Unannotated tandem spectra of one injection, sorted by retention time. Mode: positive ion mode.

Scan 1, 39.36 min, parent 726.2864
(183.9814,100%) | (184.8746,4%) | (363.2955,3%) | (585.5703,15%) | (596.4863,3%) | (627.6603,6%) | (628.6432,9%) | (645.5922,5%) | (663.5563,6%) | (666.5024,7%) | (667.4933,10%) | (668.4062,7%) | (681.5125,20%) | (708.5825,24%)

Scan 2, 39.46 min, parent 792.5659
(313.3213,16%) | (337.2674,100%) | (437.2100,11%) | (438.2638,10%) | (481.2814,6%) | (605.6007,9%) | (606.6229,15%) | (607.5894,92%) | (651.7164,7%) | (711.5647,100%) | (729.3802,32%) | (747.5800,9%) | (774.5605,17%) | (775.5778,17%)

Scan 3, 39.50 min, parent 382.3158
(103.0401,100%) | (175.1100,52%) | (294.2507,2%) | (322.1822,3%) | (336.6636,4%) | (337.3619,20%) | (346.3436,4%) | (347.2209,3%) | (364.3913,15%) | (365.2970,10%)

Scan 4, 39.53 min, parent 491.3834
(308.2424,3%) | (402.0177,2%) | (402.9658,7%) | (403.9864,2%) | (417.2777,2%) | (428.2941,4%) | (431.2855,3%) | (433.2832,4%) | (445.4116,13%) | (446.2918,100%) | (447.0192,3%) | (455.2847,2%) | (473.4431,22%) | (474.4143,5%)

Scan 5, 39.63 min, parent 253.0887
(151.1400,7%) | (155.1081,6%) | (169.0283,5%) | (171.2042,5%) | (175.0908,9%) | (179.0233,6%) | (189.1183,5%) | (193.0614,18%) | (195.0333,69%) | (197.1590,5%) | (207.1535,10%) | (211.0251,63%) | (217.1857,24%) | (235.1944,100%)

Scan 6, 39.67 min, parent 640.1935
(281.0229,94%) | (297.0532,96%) | (299.0334,34%) | (355.1220,41%) | (371.2324,17%) | (373.0422,18%) | (445.0790,7%) | (577.4486,13%) | (582.4291,7%) | (583.3519,11%) | (593.6682,8%) | (595.0850,100%) | (621.6030,6%) | (622.4062,25%)

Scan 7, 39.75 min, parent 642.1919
(206.9916,5%) | (223.0337,13%) | (281.0470,10%) | (283.1151,9%) | (297.1716,7%) | (299.0232,11%) | (355.1071,38%) | (371.1053,49%) | (445.1791,28%) | (577.3088,4%) | (593.1347,100%) | (596.1837,4%) | (597.1493,12%) | (607.2516,19%)

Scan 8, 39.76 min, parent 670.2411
(223.0788,18%) | (355.0796,100%) | (369.1591,6%) | (371.1230,84%) | (407.1976,6%) | (429.1156,8%) | (445.1249,41%) | (463.1913,14%) | (464.2585,6%) | (577.1245,7%) | (592.2644,10%) | (593.1777,86%) | (607.1810,16%) | (625.4849,14%)

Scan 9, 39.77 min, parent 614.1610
(281.0012,13%) | (283.0949,15%) | (297.1536,12%) | (299.1139,23%) | (301.0655,7%) | (355.1628,8%) | (357.1227,9%) | (358.0659,6%) | (359.0476,9%) | (373.1411,6%) | (375.1302,6%) | (595.7938,7%) | (596.9814,100%) | (597.6475,8%)

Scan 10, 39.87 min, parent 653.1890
(353.4055,24%) | (391.2293,22%) | (397.3284,30%) | (447.3129,81%) | (549.2332,16%) | (572.5000,19%) | (589.7256,28%) | (590.6615,27%) | (593.2728,17%) | (595.5277,41%) | (597.3380,29%) | (635.5524,100%) | (636.6223,37%) | (637.3030,38%)

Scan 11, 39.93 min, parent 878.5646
(287.0125,22%) | (573.5674,9%) | (574.3314,9%) | (605.8890,12%) | (693.5536,100%) | (712.7426,9%) | (791.6245,85%) | (797.4865,14%) | (815.7593,9%) | (817.6605,13%) | (818.5647,18%) | (820.7511,21%) | (833.6830,13%) | (860.7092,64%)

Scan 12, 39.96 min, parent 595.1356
(184.0375,29%) | (195.1571,4%) | (355.1829,7%) | (356.1174,4%) | (415.3337,6%) | (447.5478,4%) | (518.9940,5%) | (532.6039,7%) | (534.6000,3%) | (537.3693,10%) | (549.5924,12%) | (550.4937,7%) | (576.5571,100%) | (577.5918,97%)

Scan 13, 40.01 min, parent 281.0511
(123.1625,6%) | (151.1454,7%) | (169.1073,12%) | (179.1745,5%) | (193.1327,7%) | (205.1673,7%) | (207.2528,6%) | (211.1669,5%) | (221.1553,19%) | (235.2311,7%) | (237.1792,8%) | (245.2796,11%) | (262.2233,6%) | (263.2376,100%)

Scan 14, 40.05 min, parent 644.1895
(222.9984,11%) | (283.0747,15%) | (299.0343,16%) | (355.0922,11%) | (356.0984,10%) | (357.0342,23%) | (371.1034,19%) | (372.0691,12%) | (373.1273,32%) | (447.2171,20%) | (580.8846,11%) | (595.0589,100%) | (599.1193,27%) | (609.1205,16%)

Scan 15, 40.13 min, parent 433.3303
(85.0899,23%) | (127.0607,43%) | (141.0945,52%) | (148.9655,18%) | (275.0699,100%) | (289.0870,98%) | (293.1364,14%) | (307.1924,17%) | (320.9066,7%) | (322.9084,4%)

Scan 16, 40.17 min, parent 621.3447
(161.0734,6%) | (172.9856,3%) | (225.0758,17%) | (229.0804,10%) | (239.0646,15%) | (281.2295,4%) | (337.2241,15%) | (351.2442,4%) | (415.2189,100%) | (416.1692,5%) | (433.2202,3%) | (509.2314,6%) | (565.3383,31%) | (603.5499,4%)

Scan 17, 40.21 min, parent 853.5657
(385.1900,18%) | (387.2703,33%) | (525.2671,45%) | (623.6475,36%) | (668.6891,45%) | (681.9451,18%) | (683.3296,31%) | (699.4901,17%) | (766.6492,73%) | (787.6105,16%) | (790.2418,20%) | (793.5558,34%) | (809.3638,17%) | (835.7271,100%)

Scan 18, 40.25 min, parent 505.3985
(281.0323,18%) | (282.0167,10%) | (283.0544,25%) | (343.2082,10%) | (417.1349,29%) | (442.4251,21%) | (445.4303,27%) | (446.4600,19%) | (447.2566,13%) | (459.3337,16%) | (460.3231,70%) | (487.4525,100%) | (488.3926,35%) | (489.1451,32%)

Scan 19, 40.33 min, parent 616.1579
(283.0241,18%) | (284.1707,9%) | (285.1714,12%) | (297.1259,11%) | (299.1013,48%) | (300.0716,14%) | (301.0746,23%) | (357.2099,11%) | (358.9766,9%) | (375.1151,14%) | (558.5437,10%) | (597.5425,22%) | (598.6326,80%) | (599.2512,100%)

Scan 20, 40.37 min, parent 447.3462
(83.0983,5%) | (85.0865,19%) | (99.0609,10%) | (141.0139,53%) | (149.0168,5%) | (166.9761,6%) | (288.2775,4%) | (289.0986,48%) | (307.1636,100%) | (431.0850,5%)

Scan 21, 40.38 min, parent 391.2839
(113.0681,32%) | (148.9428,98%) | (166.9686,19%) | (261.0503,19%) | (279.0782,100%) | (373.2567,4%) | (391.2813,3%)

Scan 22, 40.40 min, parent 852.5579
(221.9710,11%) | (386.1573,9%) | (524.2729,18%) | (592.5195,9%) | (603.7969,9%) | (651.1517,12%) | (653.5790,16%) | (667.5491,67%) | (751.7856,9%) | (765.5302,67%) | (767.4854,14%) | (794.6816,31%) | (808.7781,15%) | (834.5671,100%)

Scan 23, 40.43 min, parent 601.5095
(203.1083,3%) | (204.1987,5%) | (269.2267,3%) | (270.1806,5%) | (271.2317,3%) | (313.2720,48%) | (314.2386,100%) | (315.2285,51%) | (315.8506,3%) | (344.3079,3%) | (583.5477,4%) | (584.3950,2%)

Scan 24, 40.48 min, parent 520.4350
(123.0392,13%) | (390.3052,10%) | (429.0834,11%) | (430.1153,34%) | (439.2684,18%) | (457.2949,39%) | (462.3343,11%) | (475.2706,100%) | (484.4306,10%) | (501.6745,12%) | (502.4967,96%) | (503.4435,57%) | (504.2099,64%) | (512.1152,14%)

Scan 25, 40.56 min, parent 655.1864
(195.0210,18%) | (341.3159,19%) | (371.2853,28%) | (381.2509,19%) | (574.4887,19%) | (592.4509,50%) | (595.4872,42%) | (597.2702,47%) | (599.3020,18%) | (609.4521,25%) | (610.6189,18%) | (636.8113,50%) | (637.4736,100%) | (638.4253,84%)

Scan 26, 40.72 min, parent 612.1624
(162.8006,3%) | (221.0846,7%) | (222.0895,3%) | (223.0636,60%) | (225.0435,17%) | (239.0930,3%) | (281.0511,74%) | (285.0094,14%) | (297.0822,10%) | (299.0618,95%) | (355.0697,100%) | (356.0710,5%) | (357.0673,14%) | (504.1565,3%)

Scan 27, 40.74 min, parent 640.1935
(281.0788,94%) | (297.0235,100%) | (299.0736,30%) | (355.1450,54%) | (371.2104,16%) | (373.0249,29%) | (577.4410,5%) | (582.5362,4%) | (583.3047,4%) | (592.9697,5%) | (594.5828,28%) | (595.2720,68%) | (621.8592,7%) | (622.5104,10%)

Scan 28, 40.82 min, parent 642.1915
(194.9820,21%) | (281.0830,19%) | (283.0184,25%) | (297.0642,22%) | (299.1269,18%) | (355.1445,37%) | (357.1030,12%) | (371.0727,44%) | (445.1448,26%) | (593.0500,100%) | (596.5368,14%) | (597.2810,31%) | (607.2257,19%) | (624.4785,13%)

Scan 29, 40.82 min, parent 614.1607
(223.0631,60%) | (224.0632,12%) | (225.0585,30%) | (281.0514,55%) | (282.0486,14%) | (283.0474,43%) | (285.0082,10%) | (297.0848,12%) | (299.0609,67%) | (300.0612,30%) | (301.0583,61%) | (355.0700,65%) | (356.0707,43%) | (357.0674,100%)

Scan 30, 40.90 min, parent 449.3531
(85.0858,32%) | (99.0860,20%) | (141.0632,100%) | (142.0912,76%) | (143.1348,20%) | (289.1367,25%) | (290.1643,69%) | (291.1437,59%) | (307.1702,21%) | (308.2095,62%) | (309.2219,73%) | (313.2948,31%) | (404.1813,18%) | (431.3970,21%)

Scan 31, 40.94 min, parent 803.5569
(124.9995,3%) | (184.0730,100%) | (185.0764,11%) | (219.1738,22%) | (220.1778,14%) | (221.1810,3%) | (299.1344,2%) | (385.8850,2%) | (627.3796,2%)

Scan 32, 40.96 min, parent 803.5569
(184.0908,7%) | (203.1369,7%) | (204.1418,5%) | (219.1318,100%) | (220.1132,81%) | (221.0802,23%) | (561.4104,4%) | (562.3054,5%) | (618.5927,6%) | (729.6467,6%) | (730.4897,12%) | (784.5005,5%) | (785.7502,26%) | (786.5533,65%)

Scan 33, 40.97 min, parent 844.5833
(337.2372,19%) | (339.2592,76%) | (363.2509,66%) | (365.2917,31%) | (486.3086,24%) | (625.5621,17%) | (627.6625,22%) | (649.6319,74%) | (659.7504,100%) | (672.6903,27%) | (763.6226,11%) | (781.6555,13%) | (788.6643,22%) | (826.6223,36%)

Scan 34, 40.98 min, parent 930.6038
(286.9901,100%) | (287.9934,16%) | (305.0020,4%) | (768.4484,2%)

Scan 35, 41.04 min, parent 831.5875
(203.0699,8%) | (204.0759,6%) | (219.0534,100%) | (220.0468,73%) | (221.1123,14%) | (624.5786,4%) | (645.5090,5%) | (646.5592,13%) | (743.5217,5%) | (744.4806,4%) | (771.5834,4%) | (786.6597,7%) | (812.6620,3%) | (813.6011,9%)

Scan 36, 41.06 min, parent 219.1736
(95.0874,5%) | (123.0868,10%) | (125.1046,6%) | (143.0525,8%) | (145.0414,31%) | (159.1877,20%) | (163.2064,25%) | (173.1425,14%) | (176.1908,9%) | (177.1345,55%) | (177.9837,25%) | (201.1566,73%) | (202.1479,7%) | (203.1593,100%)

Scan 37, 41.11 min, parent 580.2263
(184.0526,11%) | (221.0183,9%) | (371.0448,100%) | (431.2534,7%) | (445.1536,48%) | (499.5247,12%) | (517.3875,33%) | (520.3925,9%) | (535.4726,43%) | (550.3478,10%) | (561.4814,11%) | (562.4834,62%) | (563.5139,18%) | (564.1281,9%)

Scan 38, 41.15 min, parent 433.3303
(85.1148,19%) | (99.1180,13%) | (127.0789,40%) | (141.0906,52%) | (148.9885,56%) | (275.1613,100%) | (275.9220,2%) | (289.1116,97%) | (293.2221,15%) | (307.1915,14%) | (320.9588,16%) | (322.9730,15%) | (388.3324,2%) | (415.4378,7%)

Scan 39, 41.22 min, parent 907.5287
(282.9619,19%) | (601.6047,3%) | (602.5929,11%) | (625.5543,9%) | (647.5801,100%) | (648.4586,2%) | (665.6101,3%)

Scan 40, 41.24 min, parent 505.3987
(281.0422,18%) | (283.1341,83%) | (365.2457,22%) | (417.1682,44%) | (442.4332,38%) | (445.5266,31%) | (447.1555,26%) | (460.2703,100%) | (473.3447,22%) | (486.8680,25%) | (487.6514,66%) | (488.3931,71%) | (489.3952,31%) | (505.3920,57%)

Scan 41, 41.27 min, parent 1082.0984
(573.1202,19%) | (601.0678,50%) | (748.7158,2%) | (765.7028,4%) | (817.7052,4%) | (961.4547,2%) | (991.3920,2%) | (1064.1997,17%) | (1065.1543,100%)

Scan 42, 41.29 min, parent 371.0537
(129.0464,7%) | (147.0499,4%) | (195.0043,23%) | (241.1083,6%) | (259.1230,20%) | (269.0587,2%) | (294.9917,11%) | (310.9637,8%) | (313.0752,3%) | (325.2116,3%) | (328.9911,100%) | (329.8033,3%) | (353.0023,23%) | (355.0847,44%)

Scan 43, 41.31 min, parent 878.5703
(286.9276,40%) | (549.7573,11%) | (634.5096,9%) | (693.6036,94%) | (707.8674,10%) | (780.7194,10%) | (791.6052,100%) | (792.9084,9%) | (815.7152,12%) | (818.6549,16%) | (820.6218,16%) | (843.7299,9%) | (860.8130,33%) | (861.8280,20%)

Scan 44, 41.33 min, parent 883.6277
(282.9507,58%) | (283.9036,4%) | (601.5344,27%) | (621.5093,6%) | (622.5220,10%) | (623.5160,100%) | (624.6029,4%) | (641.4736,10%) | (664.4130,3%) | (665.3344,6%) | (698.6068,6%) | (796.5701,4%) | (823.6084,3%) | (865.5492,5%)

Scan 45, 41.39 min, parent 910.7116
(184.0737,12%) | (215.1662,7%) | (216.1461,6%) | (283.0184,100%) | (284.0218,39%) | (285.0231,50%) | (340.2924,9%) | (415.7840,7%) | (501.5157,7%) | (526.8299,7%) | (648.5144,9%) | (650.5181,8%) | (751.2909,7%) | (765.4761,12%)

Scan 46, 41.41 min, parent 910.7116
(283.0341,21%) | (283.9832,10%) | (284.9227,9%) | (603.7091,9%) | (604.6874,11%) | (628.5986,15%) | (648.5522,47%) | (649.5886,37%) | (650.5745,100%) | (651.4537,11%) | (725.6288,10%) | (850.6060,8%) | (874.6027,8%) | (892.6573,21%)

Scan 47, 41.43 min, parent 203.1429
(121.1098,6%) | (134.9668,4%) | (142.1645,27%) | (143.0383,100%) | (145.1152,8%) | (147.0634,8%) | (150.0026,13%) | (156.9909,20%) | (161.1775,12%) | (161.9132,94%) | (175.1601,11%) | (185.1114,33%) | (186.0784,14%) | (192.9736,7%)

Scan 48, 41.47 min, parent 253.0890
(151.1229,4%) | (169.0081,7%) | (175.2217,4%) | (177.0980,3%) | (183.1450,3%) | (193.0688,10%) | (194.9926,63%) | (195.9974,5%) | (197.1691,8%) | (211.0150,100%) | (217.1890,12%) | (218.0757,3%) | (235.1859,81%) | (236.1178,6%)

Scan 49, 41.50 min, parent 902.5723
(286.9850,100%) | (454.6989,17%) | (455.3661,27%) | (469.4409,31%) | (470.3035,40%) | (597.7510,19%) | (603.6832,36%) | (642.6946,48%) | (647.2354,39%) | (806.6064,21%) | (817.5731,53%) | (839.5015,32%) | (842.6656,45%) | (884.5455,26%)

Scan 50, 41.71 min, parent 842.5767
(359.3586,8%) | (387.3904,12%) | (487.2164,11%) | (518.5426,8%) | (622.6195,13%) | (624.5839,9%) | (625.6394,38%) | (656.7665,24%) | (657.7285,100%) | (671.5743,25%) | (761.7860,8%) | (779.5150,12%) | (823.9788,14%) | (824.8230,38%)

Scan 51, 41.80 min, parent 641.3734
(194.9720,100%) | (281.2368,2%) | (339.3526,2%) | (456.4439,3%) | (469.4375,3%) | (564.3892,2%) | (565.5284,3%) | (577.4606,3%) | (578.5853,5%) | (582.9650,5%) | (583.6724,3%) | (596.4395,4%) | (623.5522,5%) | (624.5095,3%)

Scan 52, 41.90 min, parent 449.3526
(85.0961,35%) | (99.1133,30%) | (100.0927,13%) | (141.0636,94%) | (142.0479,71%) | (143.0503,18%) | (289.1429,40%) | (290.1814,100%) | (291.1521,90%) | (307.1963,7%) | (308.1829,31%) | (309.1680,40%) | (313.2733,5%) | (431.3139,11%)

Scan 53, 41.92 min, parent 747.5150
(93.9700,5%) | (156.0002,4%) | (184.0729,100%) | (185.0765,11%) | (249.9418,4%) | (304.1911,5%) | (377.1119,4%) | (427.9261,4%) | (463.2142,5%) | (634.0106,4%)

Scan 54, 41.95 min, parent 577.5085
(135.1458,17%) | (163.0782,18%) | (239.1786,44%) | (240.2112,50%) | (241.1525,18%) | (245.2796,17%) | (263.2106,54%) | (264.1772,83%) | (265.1953,57%) | (319.2733,50%) | (320.2679,100%) | (321.2412,73%) | (503.4649,35%) | (559.5259,26%)

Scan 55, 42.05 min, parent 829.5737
(184.1003,13%) | (203.1968,9%) | (219.0877,100%) | (231.0324,11%) | (363.1669,9%) | (525.2580,20%) | (599.6537,15%) | (644.6677,23%) | (688.7240,10%) | (742.4811,11%) | (769.5181,43%) | (810.6322,13%) | (811.6266,48%) | (812.6816,8%)

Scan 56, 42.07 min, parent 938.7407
(229.1444,60%) | (550.3610,46%) | (587.6275,44%) | (595.5858,100%) | (678.6166,46%) | (696.8728,42%) | (766.8423,54%) | (777.6206,46%) | (791.6216,77%) | (857.6709,88%) | (875.7817,56%) | (881.1862,43%) | (920.6821,42%) | (921.6421,58%)

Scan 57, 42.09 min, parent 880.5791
(258.0553,5%) | (575.5254,100%) | (607.5867,4%) | (621.5349,3%) | (623.5729,11%) | (695.7979,8%) | (779.6277,7%) | (784.6005,4%) | (793.5195,11%) | (820.4545,3%) | (835.1227,3%) | (835.7544,3%) | (862.6056,11%) | (863.8700,3%)

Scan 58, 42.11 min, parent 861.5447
(208.0080,5%) | (505.2085,6%) | (579.1996,5%) | (600.6576,21%) | (601.5892,37%) | (605.6230,7%) | (676.5850,100%) | (760.6830,5%) | (774.5988,11%) | (801.7109,6%) | (803.5068,7%) | (825.5059,22%) | (843.6194,21%) | (844.6301,6%)

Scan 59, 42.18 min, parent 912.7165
(624.5232,10%) | (649.5396,100%) | (651.5536,10%) | (652.6659,48%) | (653.6012,7%) | (727.6866,12%) | (791.7240,6%) | (792.6371,18%) | (793.6826,7%) | (849.6545,12%) | (852.4924,7%) | (853.6382,6%) | (894.5248,12%) | (895.4681,9%)

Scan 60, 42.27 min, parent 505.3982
(281.0552,27%) | (282.1303,17%) | (283.0942,78%) | (325.3561,14%) | (329.2744,19%) | (393.2278,13%) | (431.4987,22%) | (442.3167,20%) | (445.5363,33%) | (447.4170,27%) | (460.3301,100%) | (486.5420,22%) | (487.4565,92%) | (489.1308,59%)

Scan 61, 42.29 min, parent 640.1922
(98.0921,3%) | (223.0632,37%) | (225.0422,12%) | (281.0508,51%) | (285.0092,13%) | (285.9738,2%) | (299.0613,74%) | (355.0692,100%) | (518.4527,3%) | (543.2456,2%) | (621.5862,3%)

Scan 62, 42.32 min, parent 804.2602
(223.0495,7%) | (267.0091,8%) | (281.0467,48%) | (297.0675,16%) | (341.0153,14%) | (355.0837,39%) | (371.1115,53%) | (389.0300,9%) | (429.1108,58%) | (445.1354,48%) | (503.1040,100%) | (519.0801,22%) | (619.5823,8%) | (741.1533,65%)

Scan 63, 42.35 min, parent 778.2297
(183.9875,8%) | (281.0208,9%) | (355.0953,8%) | (357.1163,8%) | (371.0608,11%) | (373.1250,15%) | (429.1282,9%) | (430.0602,8%) | (431.0548,14%) | (447.0827,12%) | (503.1776,9%) | (504.1440,9%) | (505.0839,27%) | (743.0670,100%)

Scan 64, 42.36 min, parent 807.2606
(282.9924,23%) | (356.0894,29%) | (372.0967,36%) | (373.1892,37%) | (374.1285,26%) | (430.0923,34%) | (431.1119,38%) | (447.1848,35%) | (448.1402,30%) | (504.1418,30%) | (505.1602,43%) | (506.1563,73%) | (743.5662,24%) | (744.2089,100%)

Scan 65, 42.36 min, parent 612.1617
(149.0447,11%) | (221.0842,14%) | (223.0632,60%) | (225.0428,19%) | (239.0945,6%) | (267.0000,7%) | (281.0510,51%) | (285.0095,23%) | (287.0064,9%) | (299.0614,63%) | (355.0692,100%) | (356.0701,13%) | (357.0678,32%) | (402.9792,7%)

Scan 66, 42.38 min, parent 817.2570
(599.5751,21%) | (600.5465,100%) | (601.5431,42%) | (633.6545,5%) | (645.5865,3%) | (772.5659,2%)

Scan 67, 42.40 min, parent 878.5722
(287.0852,27%) | (575.7200,18%) | (693.6764,57%) | (773.8011,23%) | (791.5840,100%) | (793.5499,58%) | (815.6556,43%) | (818.6334,51%) | (820.6865,33%) | (833.7587,15%) | (842.8859,18%) | (860.6499,77%) | (861.8589,37%) | (878.5616,66%)

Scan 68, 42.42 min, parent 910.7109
(603.6974,13%) | (623.5331,14%) | (637.6998,12%) | (647.6011,12%) | (649.7083,11%) | (650.7293,41%) | (651.7721,21%) | (725.7679,35%) | (741.7657,11%) | (791.6434,100%) | (847.8583,12%) | (851.7264,15%) | (892.6735,16%) | (910.7115,22%)

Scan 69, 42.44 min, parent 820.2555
(118.1325,5%) | (148.1636,5%) | (151.1782,6%) | (184.0727,48%) | (195.0024,100%) | (302.0625,6%) | (323.3770,6%) | (401.8342,6%) | (540.3561,5%) | (542.6386,6%) | (625.5181,10%) | (647.4899,7%)

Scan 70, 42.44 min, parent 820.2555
(184.0671,5%) | (194.9418,11%) | (575.3863,7%) | (601.1949,4%) | (602.6072,9%) | (625.5782,24%) | (626.6162,6%) | (635.7350,5%) | (647.5422,100%) | (648.6509,51%) | (649.6536,3%) | (665.6600,4%) | (761.6700,5%) | (802.7375,10%)

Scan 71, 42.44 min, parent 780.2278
(283.1042,8%) | (357.1311,7%) | (371.1449,4%) | (373.2228,11%) | (431.2050,9%) | (432.1784,6%) | (433.1611,5%) | (447.1469,10%) | (449.2073,5%) | (505.1648,21%) | (506.0992,12%) | (507.1710,16%) | (521.1128,7%) | (745.0962,100%)

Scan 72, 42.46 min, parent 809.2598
(184.0274,23%) | (283.0665,16%) | (373.0771,22%) | (431.0997,17%) | (432.1705,20%) | (433.1288,18%) | (448.1166,23%) | (505.1602,16%) | (506.2364,35%) | (507.1258,27%) | (508.1495,23%) | (623.5596,100%) | (624.5381,75%) | (746.2142,81%)

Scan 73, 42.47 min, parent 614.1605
(281.0337,8%) | (282.1368,5%) | (283.0714,8%) | (297.0937,11%) | (298.1084,6%) | (299.0710,13%) | (301.0847,4%) | (355.0397,4%) | (356.1301,4%) | (357.0848,11%) | (373.0893,8%) | (375.0637,3%) | (595.5812,6%) | (597.0630,100%)

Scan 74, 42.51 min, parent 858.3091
(283.0580,13%) | (355.2053,4%) | (498.3898,3%) | (575.6586,5%) | (597.6493,8%) | (598.5301,9%) | (651.6242,7%) | (652.6549,7%) | (673.6133,100%) | (770.7928,13%) | (771.6276,19%) | (797.6334,4%) | (840.4993,26%) | (841.4369,4%)

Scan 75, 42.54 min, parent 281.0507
(123.0955,4%) | (125.1367,4%) | (207.1388,11%) | (221.2029,11%) | (223.1517,10%) | (237.2763,4%) | (239.1891,5%) | (245.2735,21%) | (251.0746,5%) | (253.1470,4%) | (262.3153,5%) | (263.2440,100%) | (264.2481,6%) | (265.1617,7%)

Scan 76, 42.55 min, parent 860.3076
(562.4251,4%) | (599.5173,6%) | (600.5879,8%) | (653.5027,4%) | (674.6106,12%) | (675.5806,100%) | (762.6443,3%) | (772.6479,10%) | (773.6752,17%) | (802.5588,24%) | (815.6329,4%) | (841.6826,14%) | (842.5397,12%) | (843.7571,5%)

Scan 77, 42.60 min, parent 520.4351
(281.1447,36%) | (282.1430,24%) | (415.3400,11%) | (439.3388,10%) | (447.5318,19%) | (457.3320,16%) | (462.7220,8%) | (474.4325,7%) | (475.4662,75%) | (478.4255,7%) | (501.8502,17%) | (502.5900,41%) | (503.7875,100%) | (512.0341,7%)

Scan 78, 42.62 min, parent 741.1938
(184.0887,91%) | (467.5131,33%) | (493.4415,21%) | (513.4584,29%) | (524.5938,21%) | (597.7538,21%) | (600.5798,63%) | (643.6855,74%) | (681.5470,69%) | (682.5887,68%) | (683.5690,40%) | (722.7229,57%) | (723.5005,100%) | (724.4559,97%)

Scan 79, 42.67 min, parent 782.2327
(184.0297,71%) | (747.1437,100%)

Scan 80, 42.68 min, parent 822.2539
(184.0271,39%) | (459.3099,21%) | (483.3332,25%) | (575.5267,51%) | (576.5441,11%) | (627.6778,14%) | (637.6373,17%) | (648.8399,17%) | (649.6434,55%) | (650.5528,23%) | (763.5957,12%) | (803.5925,35%) | (804.6091,100%) | (805.9037,13%)

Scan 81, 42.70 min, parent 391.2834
(113.0614,31%) | (148.9462,100%) | (166.9523,19%) | (233.1824,2%) | (261.0117,28%) | (279.1213,96%) | (373.3664,6%)

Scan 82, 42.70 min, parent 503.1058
(147.0655,9%) | (149.0447,100%) | (167.0551,21%) | (221.0840,20%) | (239.0944,9%) | (281.0509,64%) | (299.0616,81%) | (326.9653,13%) | (341.0176,13%) | (344.9760,45%) | (359.0278,20%) | (399.0062,3%) | (415.0363,37%)

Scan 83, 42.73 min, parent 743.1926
(184.0544,11%) | (194.9576,13%) | (382.1548,77%) | (383.1708,67%) | (571.5753,12%) | (601.5983,33%) | (602.6294,100%) | (645.5421,15%) | (683.7773,18%) | (684.8220,7%) | (685.6130,10%) | (724.6335,24%) | (725.4807,49%) | (726.4956,11%)

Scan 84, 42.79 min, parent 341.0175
(91.0575,1%) | (324.9867,37%) | (341.0178,100%)

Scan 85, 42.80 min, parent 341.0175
(73.0965,4%) | (111.1225,2%) | (267.2093,2%) | (281.2871,6%) | (295.2362,4%) | (299.2360,3%) | (322.2024,8%) | (323.1980,15%) | (324.9953,100%) | (325.9984,11%)

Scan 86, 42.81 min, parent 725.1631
(184.1556,43%) | (361.3887,20%) | (584.6241,15%) | (599.5900,20%) | (626.6626,16%) | (627.6603,100%) | (662.5231,20%) | (665.3762,44%) | (666.6373,38%) | (667.6350,13%) | (669.6882,20%) | (680.9751,17%) | (706.7585,41%) | (707.5713,78%)

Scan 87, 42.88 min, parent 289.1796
(106.1203,37%) | (107.0757,26%) | (121.0369,8%) | (129.0585,11%) | (151.1398,9%) | (165.1510,11%) | (179.0459,9%) | (227.2316,8%) | (228.1946,14%) | (229.0801,21%) | (231.2015,15%) | (271.2344,100%) | (272.1835,40%) | (273.0101,25%)

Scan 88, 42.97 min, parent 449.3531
(99.1030,20%) | (100.1021,10%) | (141.0791,74%) | (142.0903,63%) | (143.1524,12%) | (149.0828,4%) | (289.1867,44%) | (290.1412,85%) | (291.1252,100%) | (308.1890,10%) | (309.1829,18%) | (313.3543,3%) | (431.3467,6%) | (433.0959,6%)

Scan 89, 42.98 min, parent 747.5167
(100.1123,5%) | (103.9673,4%) | (108.9896,5%) | (172.9127,4%) | (184.0730,100%) | (185.0765,15%) | (260.0749,4%) | (319.6830,5%) | (386.2757,5%) | (463.2252,6%) | (593.7615,4%) | (662.5860,5%)

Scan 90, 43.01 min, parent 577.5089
(163.0310,4%) | (239.1978,8%) | (240.1597,10%) | (241.0996,4%) | (263.1259,11%) | (264.2496,17%) | (265.1881,7%) | (319.2827,7%) | (320.1818,14%) | (321.1984,15%) | (503.5204,9%) | (521.4641,5%) | (559.5079,9%) | (577.5140,100%)

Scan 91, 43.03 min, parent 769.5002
(194.9458,38%) | (575.5764,34%) | (597.5674,100%) | (598.6090,2%) | (615.6359,4%) | (769.4976,3%)

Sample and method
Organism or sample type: Mus musculus
Instrument: LTQ Orbitrap Velos Pro
Material: lung
Time: 7 days
Method: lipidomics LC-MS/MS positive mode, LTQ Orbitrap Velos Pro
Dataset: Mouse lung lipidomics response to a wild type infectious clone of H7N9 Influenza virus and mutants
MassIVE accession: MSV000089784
